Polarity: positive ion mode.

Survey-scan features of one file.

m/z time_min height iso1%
114.977 10.69 1.0e1 -
354.279 10.70 2.0e1 -
111.986 10.70 1.5e1 -
159.968 10.70 1.2e1 -
730.285 10.71 2.5e1 -
186.962 10.71 4.3e1 -
184.991 10.71 2.3e1 -
128.956 10.72 3.8e1 -
101.068 10.72 1.1e1 -
115.970 10.73 1.9e1 -
477.287 10.74 1.0e1 -
111.523 10.76 2.3e1 -
241.890 10.76 2.1e1 -
113.018 10.76 1.7e1 -
143.963 10.76 2.9e1 -
145.935 10.78 1.4e1 -
169.982 10.78 1.3e1 -
101.071 10.78 1.0e1 -
142.996 10.80 8.3e0 -
158.006 10.81 2.0e1 -
184.987 10.82 2.1e1 -
154.992 10.83 2.1e1 -
110.020 10.85 4.1e1 -
117.965 10.87 1.1e1 -
278.223 10.88 2.7e1 -
113.016 10.88 1.6e1 -
171.999 10.90 9.8e0 -
143.966 10.91 2.6e1 -
158.010 10.91 2.2e1 -
111.984 10.91 1.2e1 -
101.074 10.91 9.1e0 -
241.889 10.93 1.8e1 -
141.965 10.95 4.6e1 -
159.975 10.95 1.1e1 -
154.992 10.96 1.4e1 -
130.968 10.97 2.9e1 -
113.020 10.98 1.4e1 -
117.969 10.98 1.0e1 -
165.997 10.99 9.2e0 -
137.991 10.99 8.4e0 -
112.517 11.02 1.6e1 -
241.890 11.02 1.5e1 -
182.970 11.02 1.3e1 -
145.931 11.02 8.9e0 -
110.021 11.04 3.1e1 -
112.967 11.04 1.4e1 -
143.967 11.04 2.0e1 -
140.999 11.04 1.7e1 -
186.961 11.06 3.3e1 -
505.264 11.06 3.0e1 -
169.986 11.06 1.3e1 -
153.987 11.07 9.1e0 -
143.960 11.09 2.2e1 -
145.957 11.09 1.3e1 -
113.015 11.09 1.4e1 -
117.964 11.09 1.3e1 -
335.264 11.09 1.0e1 -
283.211 11.10 1.5e1 -
130.013 11.10 1.2e1 -
558.187 11.10 1.0e1 -
158.011 11.11 1.8e1 -
184.991 11.13 2.7e1 -
337.281 11.13 2.4e1 -
169.979 11.14 1.1e1 -
171.998 11.15 1.1e1 -
128.955 11.17 3.0e1 -
112.960 11.17 1.1e1 -
186.962 11.18 3.9e1 -
141.966 11.18 3.9e1 -
487.247 11.18 2.0e1 -
258.892 11.18 8.2e0 -
523.346 11.19 1.3e1 -
619.266 11.21 1.1e1 -
635.216 11.24 2.8e1 -
169.984 11.24 1.1e1 -
334.250 11.25 2.4e1 -
561.271 11.25 1.9e1 -
580.288 11.26 2.7e1 -
115.971 11.26 2.5e1 -
159.966 11.26 1.4e1 -
497.318 11.27 4.4e1 -
186.969 11.27 3.1e1 -
130.973 11.27 2.7e1 -
617.254 11.27 9.1e0 -
538.301 11.28 1.2e1 -
539.306 11.28 1.0e1 -
335.256 11.29 1.9e1 -
533.359 11.29 1.1e1 -
632.202 11.30 1.6e1 -
635.204 11.31 2.2e1 -
336.275 11.31 9.1e0 -
568.241 11.31 1.6e1 -
158.006 11.31 1.6e1 -
498.329 11.31 1.1e1 -
111.523 11.32 2.9e1 -
498.322 11.32 1.2e1 -
337.276 11.33 2.1e1 -
112.959 11.33 1.3e1 -
619.274 11.34 1.0e1 -
561.295 11.35 1.2e1 -
142.994 11.35 1.0e1 -
354.279 11.36 2.7e1 -
241.890 11.36 1.5e1 -
156.989 11.36 8.4e0 -
143.965 11.37 2.3e1 -
158.011 11.37 1.7e1 -
523.297 11.38 2.1e1 -
100.013 11.38 1.3e1 -
137.970 11.38 9.1e0 -
101.077 11.39 9.1e0 -
110.020 11.40 4.7e1 -
635.213 11.40 2.6e1 -
580.297 11.40 2.0e1 -
633.201 11.40 1.8e1 -
112.520 11.41 1.8e1 -
141.963 11.42 3.8e1 -
497.315 11.42 2.8e1 -
154.997 11.42 1.9e1 -
469.242 11.42 1.8e1 -
101.070 11.42 1.4e1 -
632.211 11.42 1.5e1 -
336.266 11.43 2.3e1 -
633.218 11.43 1.9e1 -
507.284 11.43 1.7e1 -
111.984 11.43 1.3e1 -
452.246 11.44 1.8e1 -
412.207 11.44 1.4e1 -
182.985 11.45 1.6e1 -
169.986 11.45 1.2e1 -
527.248 11.46 1.1e1 -
487.252 11.47 3.4e1 -
480.291 11.47 1.0e1 -
333.251 11.48 1.5e1 -
154.967 11.49 1.4e1 -
184.990 11.50 3.2e1 -
143.969 11.50 2.0e1 -
336.267 11.51 1.4e1 -
532.360 11.52 3.5e1 -
130.971 11.52 2.2e1 -
165.991 11.52 1.2e1 -
112.963 11.52 1.1e1 -
569.258 11.53 2.0e1 -
571.245 11.53 1.4e1 -
546.377 11.53 1.3e1 -
537.311 11.53 5.2e1 35
112.521 11.53 1.8e1 -
241.894 11.53 1.7e1 -
569.248 11.53 1.5e1 -
141.993 11.53 1.3e1 -
117.962 11.53 9.5e0 -
261.227 11.54 3.6e1 -
469.237 11.55 1.5e1 -
140.955 11.55 9.6e0 -
141.967 11.56 3.9e1 -
309.214 11.56 8.4e0 -
186.966 11.57 3.9e1 -
568.241 11.57 2.5e1 -
489.257 11.57 9.1e0 -
158.005 11.58 1.8e1 -
130.014 11.59 1.1e1 -
112.959 11.59 9.6e0 -
515.333 11.60 1.2e1 -
337.280 11.61 2.8e1 -
597.313 11.62 1.8e1 -
113.017 11.63 2.2e1 -
154.993 11.63 1.3e1 -
452.253 11.64 9.1e0 -
101.073 11.64 1.2e1 -
336.270 11.65 1.7e1 -
117.965 11.65 1.3e1 -
158.009 11.66 1.8e1 -
165.994 11.66 1.0e1 -
141.963 11.67 4.0e1 -
137.974 11.68 1.0e1 -
568.247 11.69 2.1e1 -
154.989 11.69 1.5e1 -
261.224 11.70 3.1e1 -
243.217 11.70 1.1e1 -
279.241 11.71 3.5e1 -
186.968 11.72 3.7e1 -
101.073 11.72 1.4e1 -
113.967 11.73 4.7e1 -
117.962 11.73 9.1e0 -
184.991 11.74 2.7e1 -
165.993 11.75 1.2e1 -
111.985 11.75 9.3e0 -
522.291 11.76 1.7e1 -
159.970 11.77 1.2e1 -
279.236 11.78 2.8e1 -
112.960 11.79 1.0e1 -
496.353 11.81 2.2e1 -
112.519 11.81 1.8e1 -
128.959 11.81 1.8e1 -
101.512 11.81 9.1e0 -
117.965 11.81 1.2e1 -
579.297 11.82 1.1e1 -
140.997 11.83 1.9e1 -
130.009 11.83 9.1e0 -
154.995 11.84 2.8e1 -
115.968 11.84 2.7e1 -
